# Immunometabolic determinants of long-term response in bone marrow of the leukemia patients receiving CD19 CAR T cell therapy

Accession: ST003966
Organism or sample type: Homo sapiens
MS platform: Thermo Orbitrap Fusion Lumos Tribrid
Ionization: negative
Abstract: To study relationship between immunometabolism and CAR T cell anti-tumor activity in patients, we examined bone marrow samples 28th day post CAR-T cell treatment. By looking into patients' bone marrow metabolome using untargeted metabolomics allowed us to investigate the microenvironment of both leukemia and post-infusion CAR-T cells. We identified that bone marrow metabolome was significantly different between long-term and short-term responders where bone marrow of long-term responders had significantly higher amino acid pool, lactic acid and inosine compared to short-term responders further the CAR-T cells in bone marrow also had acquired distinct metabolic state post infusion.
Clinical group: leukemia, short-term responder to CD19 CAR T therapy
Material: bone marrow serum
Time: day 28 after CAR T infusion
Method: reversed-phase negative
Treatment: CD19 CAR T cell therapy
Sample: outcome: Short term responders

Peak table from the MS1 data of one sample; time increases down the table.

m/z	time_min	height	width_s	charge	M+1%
622.269	6.40	3.4e5	2	-	-
773.272	6.40	3.0e5	2	2	70
768.764	6.40	2.4e5	2	2	123
424.094	6.40	2.1e5	3	-	-
909.445	6.41	5.9e5	2	1	52
831.419	6.42	2.5e5	3	2	89
276.000	6.43	9.0e5	3	-	-
331.091	6.43	2.9e5	2	-	-
145.062	6.43	2.7e5	3	-	-
170.082	6.44	1.2e6	2	1	8
382.065	6.44	1.1e6	3	1	14
448.037	6.44	6.7e5	3	1	18
238.070	6.44	3.9e5	2	-	-
324.021	6.44	3.5e5	2	-	-
871.862	6.44	3.1e5	2	2	95
579.993	6.44	2.6e5	3	-	-
1134.055	6.47	2.9e5	2	2	121
482.299	6.47	2.3e5	2	-	-
372.214	6.47	2.1e5	2	-	-
574.092	6.48	7.9e5	8	1	25
678.293	6.48	6.9e5	3	2	70
207.931	6.48	6.5e5	242	-	-
397.172	6.48	3.0e5	3	-	-
460.104	6.48	2.2e5	4	-	-
414.098	6.49	9.8e5	3	1	16
837.783	6.50	5.2e5	2	2	78
833.275	6.50	4.7e5	2	2	113
828.801	6.50	3.5e5	2	2	86
515.048	6.50	3.1e5	3	1	25
848.774	6.50	2.7e5	2	2	80
859.919	6.50	2.5e5	2	2	107
478.199	6.50	2.5e5	2	-	-
825.793	6.50	2.3e5	2	2	79
436.221	6.52	2.8e5	2	-	-
572.070	6.52	2.4e5	4	-	-
771.301	6.53	5.1e5	2	2	63
463.218	6.53	4.4e5	2	-	-
486.083	6.53	4.3e5	2	-	-
444.070	6.53	4.0e5	3	-	-
536.010	6.55	7.0e5	2	1	26
573.000	6.55	6.0e5	2	-	-
252.045	6.55	5.2e5	2	-	-
486.036	6.55	3.6e5	3	-	-
528.002	6.55	3.6e5	3	-	-
564.052	6.55	3.0e5	2	-	-
888.448	6.55	2.6e5	3	1	57
558.035	6.55	2.4e5	3	-	-
156.013	6.55	2.3e5	3	-	-
625.300	6.57	4.7e5	4	1	36
757.830	6.57	4.1e5	2	2	80
847.457	6.57	4.0e5	2	-	-
121.029	6.57	3.8e5	19	1	10
1083.585	6.58	6.5e5	2	1	55
215.092	6.58	4.7e5	14	1	13
273.007	6.58	2.5e5	3	-	-
544.203	6.60	3.8e5	3	2	53
1089.412	6.60	2.5e5	2	-	-
282.994	6.61	1.1e6	4	1	8
281.101	6.61	1.0e6	3	1	12
319.984	6.61	6.8e5	4	1	10
259.013	6.61	4.9e5	4	1	10
187.014	6.61	3.2e5	4	-	-
236.988	6.61	2.1e5	4	-	-
273.978	6.61	2.1e5	4	-	-
265.031	6.61	2.0e5	4	-	-
368.049	6.62	3.4e5	13	1	17
414.055	6.62	3.0e5	3	-	-
203.002	6.62	2.3e5	3	-	-
434.021	6.62	2.3e5	14	-	-
440.114	6.62	2.2e5	2	-	-
644.342	6.62	2.2e5	3	1	40
316.167	6.62	2.1e5	2	-	-
198.023	6.62	1.2e6	2	-	-
424.044	6.62	1.0e6	3	1	14
373.046	6.62	7.7e5	3	1	12
400.096	6.62	7.6e5	2	1	15
378.038	6.62	5.5e5	2	-	-
346.027	6.62	4.4e5	2	-	-
657.085	6.62	3.9e5	2	-	-
462.096	6.62	3.8e5	3	-	-
463.989	6.62	3.8e5	2	-	-
500.979	6.62	3.3e5	2	-	-
134.061	6.62	2.2e5	2	-	-
241.119	6.62	2.1e5	3	-	-
412.040	6.63	9.5e5	13	1	17
324.060	6.63	2.8e5	11	-	-
556.962	6.63	2.1e5	13	-	-
581.234	6.64	2.9e5	2	-	-
311.140	6.66	1.1e6	2	1	20
219.845	6.66	4.1e5	44	-	-
688.785	6.68	3.5e5	2	2	72
595.754	6.68	3.1e5	3	-	-
774.823	6.69	1.1e6	2	2	81
186.114	6.69	4.4e5	3	-	-
722.301	6.69	3.3e5	2	-	-
131.071	6.70	6.2e5	8	1	6
359.125	6.70	4.4e5	2	-	-
225.897	6.70	3.9e5	92	-	-
215.868	6.70	3.1e5	35	-	-
590.368	6.70	2.8e5	2	-	-
205.840	6.70	2.3e5	33	-	-
523.726	6.70	2.0e5	2	-	-
635.269	6.71	5.9e5	2	1	34
255.822	6.72	5.0e5	36	-	-
280.993	6.72	2.8e5	2	-	-
578.247	6.72	2.7e5	3	-	-
282.991	6.72	2.5e5	2	-	-
209.045	6.73	9.3e5	2	1	12
563.211	6.73	7.6e5	2	2	59
162.983	6.73	2.5e5	85	-	-
1127.429	6.73	2.3e5	2	-	-
350.151	6.74	2.4e5	2	-	-
653.267	6.75	1.2e6	2	2	71
837.328	6.76	1.1e6	2	1	42
243.135	6.76	2.7e5	2	-	-
1112.052	6.77	4.4e5	2	2	116
528.090	6.77	6.4e5	2	1	25
1194.574	6.77	4.7e5	2	2	113
784.316	6.77	2.2e5	2	-	-
145.931	6.78	7.4e5	418	-	-
414.055	6.79	1.3e6	3	1	14
492.069	6.79	4.7e5	2	-	-
538.075	6.79	3.3e5	2	-	-
380.067	6.79	2.6e5	4	-	-
294.056	6.79	2.4e5	3	-	-
315.023	6.79	2.3e5	3	-	-
456.201	6.79	2.1e5	3	-	-
172.098	6.81	2.3e5	2	-	-
217.866	6.82	2.0e5	44	-	-
495.224	6.85	2.4e5	3	-	-
195.064	6.86	2.6e5	3	-	-
755.889	6.86	2.0e5	2	-	-
558.100	6.87	3.9e5	2	1	21
158.979	6.87	3.9e5	192	-	-
392.067	6.87	5.2e5	5	1	15
494.042	6.87	2.6e5	5	-	-
867.302	6.87	2.6e5	2	-	-
859.292	6.87	2.2e5	2	-	-
193.070	6.87	2.2e5	3	-	-
431.194	6.88	9.1e5	2	1	24
229.874	6.88	2.5e5	91	-	-
528.090	6.88	2.3e5	2	-	-
486.083	6.88	2.2e5	3	-	-
728.769	6.88	2.1e5	2	2	73
257.819	6.92	4.9e5	36	-	-
221.843	6.92	3.1e5	37	-	-
381.076	6.93	1.1e6	3	1	18
313.120	6.93	2.9e5	3	-	-
445.154	6.94	3.1e5	3	-	-
967.464	6.96	2.9e5	2	2	74
1017.989	6.97	6.3e5	2	2	122
599.252	6.97	4.3e5	3	1	35
185.082	6.97	3.3e5	3	-	-
165.056	6.99	5.8e5	3	1	13
206.082	7.00	4.6e5	2	-	-
207.086	7.00	3.7e5	3	-	-
1230.092	7.00	3.5e5	2	2	120
115.921	7.00	3.5e5	57	-	-
273.098	7.00	2.2e5	18	-	-
955.490	7.01	9.5e5	3	1	59
385.102	7.01	3.1e5	2	-	-
321.086	7.01	3.1e5	2	-	-
136.040	7.01	2.8e5	2	-	-
136.077	7.01	2.7e5	2	-	-
217.108	7.02	5.1e5	4	1	12
211.098	7.03	8.2e5	2	-	-
153.019	7.03	3.6e5	5	-	-
277.069	7.03	3.6e5	2	-	-
824.394	7.03	3.2e5	2	-	-
672.245	7.03	2.5e5	3	-	-
437.143	7.05	3.0e5	2	-	-
179.035	7.06	2.3e5	5	-	-
130.993	7.07	5.2e5	59	-	-
236.093	7.07	3.0e5	3	-	-
310.051	7.08	1.2e6	3	1	12
144.923	7.08	2.1e5	54	-	-
272.054	7.08	2.0e5	3	-	-
127.076	7.09	4.4e5	5	-	-
1394.550	7.10	1.2e6	2	1	69
723.228	7.10	9.8e5	2	2	103
718.754	7.10	7.4e5	2	2	67
715.746	7.10	5.2e5	2	2	76
261.134	7.10	4.7e5	2	-	-
734.219	7.10	3.6e5	3	2	71
727.737	7.10	3.2e5	2	2	78
519.153	7.10	3.1e5	2	-	-
718.727	7.10	2.9e5	2	2	74
703.230	7.10	2.8e5	2	-	-
178.296	7.10	2.6e5	3	-	-
359.125	7.13	6.5e5	3	-	-
1060.811	7.13	2.2e5	2	-	-
1298.595	7.15	3.2e5	2	2	143
429.159	7.16	9.9e5	3	1	21
940.439	7.16	3.5e5	2	-	-
745.736	7.17	2.7e5	2	2	66
339.096	7.18	4.6e5	2	-	-
321.086	7.18	2.6e5	5	-	-
750.227	7.20	3.5e5	3	1	47
199.098	7.20	2.7e5	6	-	-
100.934	7.20	2.6e5	57	-	-
239.903	7.21	5.3e5	105	-	-
315.099	7.21	2.3e5	3	-	-
1236.481	7.22	6.0e5	2	1	70
628.729	7.22	5.1e5	3	2	80
173.082	7.22	4.2e5	5	-	-
343.140	7.22	3.1e5	3	-	-
384.047	7.24	1.3e6	2	1	16
1118.046	7.24	7.9e5	2	2	113
543.281	7.24	7.4e5	3	1	36
180.973	7.24	6.2e5	263	-	-
160.842	7.24	4.2e5	6	-	-
162.839	7.24	3.9e5	7	-	-
280.040	7.24	3.0e5	2	-	-
134.895	7.24	2.4e5	6	-	-
233.931	7.24	2.3e5	173	-	-
156.013	7.24	1.1e6	2	-	-
589.233	7.24	2.5e5	5	1	34
364.057	7.24	2.1e5	6	-	-
381.076	7.28	7.7e5	3	1	18
144.046	7.28	5.2e5	3	-	-
162.999	7.28	3.2e5	46	-	-
308.585	7.28	2.2e5	2	-	-
209.079	7.29	6.7e5	3	-	-
230.997	7.29	6.4e5	3	-	-
125.097	7.29	2.9e5	3	-	-
189.113	7.30	2.4e5	2	-	-
255.114	7.31	1.5e6	3	1	15
317.114	7.31	1.3e6	3	1	19
339.076	7.31	3.2e5	3	-	-
178.297	7.31	2.9e5	5	-	-
339.096	7.31	2.9e5	3	-	-
230.119	7.31	2.4e5	2	-	-
494.194	7.32	3.6e5	2	-	-
345.156	7.32	3.3e5	3	-	-
325.096	7.33	8.4e5	3	1	13
735.353	7.33	6.7e5	2	2	71
439.161	7.36	4.6e5	3	-	-
512.140	7.36	4.0e5	2	-	-
512.026	7.36	2.5e5	2	-	-
518.043	7.36	2.2e5	2	-	-
699.113	7.37	6.2e5	2	-	-
572.996	7.37	3.1e5	3	-	-
536.006	7.37	2.7e5	2	-	-
440.027	7.37	2.6e5	2	-	-
209.990	7.37	2.1e5	3	-	-
161.016	7.37	2.1e5	2	-	-
611.101	7.38	1.4e6	2	-	-
134.061	7.38	1.0e6	3	-	-
539.250	7.38	7.1e5	2	1	27
625.095	7.38	6.4e5	3	-	-
316.037	7.38	4.1e5	3	-	-
330.032	7.38	3.4e5	2	-	-
494.194	7.38	3.4e5	2	-	-
677.131	7.38	2.4e5	2	-	-
439.986	7.38	2.0e5	3	-	-
352.014	7.39	4.1e5	3	-	-
424.014	7.39	2.8e5	3	-	-
384.025	7.39	2.4e5	3	-	-
430.030	7.39	2.3e5	3	-	-
703.209	7.40	1.4e6	4	2	70
609.254	7.40	2.3e5	2	-	-
207.012	7.41	3.0e5	4	-	-
255.087	7.42	2.5e5	3	-	-
168.989	7.42	4.0e5	37	-	-
227.093	7.42	3.2e5	3	-	-
1039.995	7.43	3.6e5	2	2	111
255.114	7.45	9.1e5	3	1	15
313.120	7.46	2.2e5	3	-	-
121.044	7.47	3.5e5	246	-	-
622.324	7.48	1.2e6	2	1	33
453.177	7.48	5.3e5	3	-	-
151.076	7.48	3.9e5	3	-	-
445.208	7.48	2.3e5	3	-	-
243.124	7.48	2.2e5	4	-	-
339.109	7.49	2.7e5	3	-	-
375.120	7.50	8.1e5	2	1	16
214.145	7.50	4.9e5	3	-	-
392.067	7.50	4.8e5	4	1	18
138.020	7.50	4.5e5	5	-	-
199.098	7.50	4.3e5	3	-	-
494.042	7.50	3.2e5	3	1	16
543.281	7.52	3.3e5	3	-	-
380.098	7.54	4.0e5	3	-	-
137.024	7.54	2.0e5	8	-	-
385.169	7.55	9.2e5	5	1	20
541.266	7.55	6.2e5	3	1	26
649.726	7.56	5.5e5	3	2	70
464.302	7.56	3.5e5	2	-	-
640.335	7.57	6.0e5	4	1	37
462.177	7.58	5.1e5	3	-	-
226.995	7.61	7.5e5	50	-	-
313.120	7.61	6.5e5	3	-	-
255.114	7.61	5.7e5	4	1	20
142.993	7.61	2.5e5	94	-	-
525.271	7.62	1.3e6	3	1	33
257.139	7.62	3.3e5	11	-	-
375.120	7.63	1.0e6	2	-	-
245.049	7.64	2.3e5	3	-	-
206.989	7.65	4.7e5	11	-	-
222.048	7.66	3.0e5	2	-	-
196.984	7.66	2.2e5	20	-	-
494.193	7.67	8.6e5	2	1	33
768.381	7.67	5.8e5	2	1	44
211.000	7.67	4.9e5	17	-	-
387.185	7.67	3.6e5	4	-	-
188.998	7.67	3.2e5	36	-	-
679.107	7.67	4.8e5	2	-	-
640.335	7.67	4.2e5	3	-	-
171.103	7.67	2.4e5	6	-	-
257.004	7.68	4.6e5	118	-	-
239.092	7.68	2.5e5	3	-	-
242.943	7.68	2.1e5	72	-	-
415.125	7.70	4.6e5	3	-	-
223.096	7.70	2.2e5	3	-	-
680.681	7.70	7.9e5	29	2	70
539.250	7.70	7.4e5	3	-	-
622.324	7.70	5.2e5	3	-	-
509.263	7.71	7.0e5	2	-	-
651.387	7.72	6.5e5	2	1	41
610.360	7.72	3.8e5	5	1	39
271.020	7.72	2.7e5	105	-	-
213.113	7.74	3.9e5	3	-	-
481.244	7.75	4.8e5	3	-	-
159.103	7.75	2.3e5	3	-	-
143.071	7.75	2.2e5	17	-	-
350.013	7.76	3.1e5	3	-	-
608.345	7.76	2.7e5	3	1	35
640.334	7.77	7.6e5	2	1	36
494.193	7.77	3.8e5	2	-	-
483.151	7.77	2.4e5	3	-	-
646.322	7.78	6.6e5	3	1	37
331.192	7.79	7.5e5	2	-	-
729.328	7.80	8.2e5	3	1	42
600.286	7.80	5.3e5	3	1	33
478.281	7.80	4.2e5	2	-	-
622.324	7.80	3.6e5	3	-	-
682.187	7.80	2.6e5	28	-	-
405.192	7.81	4.8e5	2	-	-
699.348	7.81	4.7e5	4	1	35
629.355	7.81	4.2e5	2	-	-
255.026	7.81	4.1e5	59	-	-
329.176	7.81	4.0e5	2	-	-
135.045	7.81	2.9e5	5	-	-
415.125	7.82	5.7e5	3	1	19
223.020	7.82	3.1e5	40	-	-
241.011	7.83	9.1e5	38	-	-
352.057	7.83	3.8e5	3	-	-
605.239	7.84	9.1e5	3	-	-
213.113	7.84	3.3e5	8	-	-
228.160	7.86	8.8e5	2	-	-
646.322	7.87	5.6e5	3	1	42
389.091	7.87	3.4e5	3	-	-
445.191	7.88	2.5e5	3	-	-
627.376	7.88	2.2e5	5	1	41
297.125	7.90	4.9e5	2	-	-
285.124	7.90	3.4e5	2	-	-
364.103	7.91	9.1e5	2	-	-
296.617	7.92	3.3e5	34	2	25
672.307	7.92	3.0e5	4	1	37
505.266	7.92	2.9e5	2	-	-
199.007	7.93	1.3e6	3	1	9
469.991	7.93	6.7e5	3	1	17
368.052	7.93	4.0e5	3	-	-
350.042	7.93	3.8e5	3	-	-
271.155	7.93	2.2e5	3	-	-
259.001	7.95	1.3e6	49	-	-
476.183	7.95	5.0e5	3	-	-
243.007	7.95	2.8e5	15	-	-
259.155	7.95	2.6e5	10	-	-
200.998	7.95	2.3e5	84	-	-
369.155	7.95	1.1e6	2	1	21
415.198	7.95	6.0e5	2	-	-
622.324	7.97	4.1e5	3	-	-
211.098	7.99	4.5e5	5	-	-
619.290	7.99	2.7e5	17	-	-
228.991	7.99	1.3e6	9	-	-
176.998	7.99	5.6e5	15	-	-
231.006	7.99	5.3e5	9	-	-
208.984	7.99	4.9e5	10	-	-
525.271	7.99	3.8e5	2	-	-
462.287	7.99	3.7e5	2	-	-
1284.425	7.99	2.7e5	3	1	73
528.264	8.00	9.8e5	7	1	36
455.156	8.00	7.9e5	5	1	25
297.125	8.00	4.9e5	2	-	-
285.124	8.00	2.9e5	2	-	-
605.295	8.00	2.6e5	3	-	-
476.183	8.01	3.3e5	3	-	-
313.120	8.02	1.4e6	3	1	19
299.093	8.03	3.1e5	2	-	-
592.350	8.04	1.0e6	2	1	33
638.355	8.04	9.8e5	2	1	33
225.113	8.04	8.2e5	3	-	-
215.129	8.05	1.4e6	2	-	-
553.229	8.05	7.4e5	2	1	33
413.164	8.05	2.7e5	4	-	-
567.318	8.07	3.5e5	3	-	-
775.680	8.09	7.6e5	3	-	-
525.271	8.09	2.4e5	3	-	-
366.073	8.10	4.7e5	2	-	-
